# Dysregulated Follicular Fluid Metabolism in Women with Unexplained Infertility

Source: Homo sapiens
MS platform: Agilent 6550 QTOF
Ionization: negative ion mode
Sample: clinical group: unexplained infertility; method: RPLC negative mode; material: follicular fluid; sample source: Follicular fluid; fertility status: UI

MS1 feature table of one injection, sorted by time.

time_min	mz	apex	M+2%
2.32	196.9803	4.4e2	-
2.32	212.8904	3.8e2	-
2.34	258.7588	5.1e2	-
2.37	190.8864	5.5e2	-
2.37	226.9884	5.4e2	-
2.37	264.9814	4.2e2	-
2.37	482.1525	3.7e2	-
2.41	154.9454	1.7e3	-
2.41	208.8996	8.1e2	-
2.41	195.0444	7.5e2	-
2.41	270.9805	3.9e2	-
2.42	266.7984	6.5e2	-
2.42	216.9854	5.5e2	-
2.42	318.9957	4.5e2	-
2.42	194.9027	3.2e2	-
2.44	218.9232	7.4e2	-
2.44	280.9333	6.9e2	-
2.44	210.9451	5.5e2	-
2.44	312.9047	3.9e2	-
2.44	282.9912	3.9e2	-
2.44	231.0456	3.9e2	-
2.44	127.0007	3.8e2	-
2.46	541.2356	3.0e2	-
2.47	264.7766	7.4e2	-
2.47	250.8981	6.3e2	-
2.47	148.9461	6.0e2	-
2.47	242.9794	5.9e2	-
2.47	260.9268	4.5e2	-
2.47	287.0077	4.2e2	-
2.47	390.9972	3.6e2	-
2.47	215.8621	3.2e2	-
2.47	553.1645	2.5e2	-
2.49	180.9805	1.1e3	-
2.49	210.8950	9.3e2	-
2.49	170.9411	8.8e2	-
2.49	234.8530	5.4e2	-
2.49	190.8891	4.9e2	-
2.49	258.9959	4.2e2	-
2.49	284.9944	3.2e2	-
2.51	255.2280	1.3e3	-
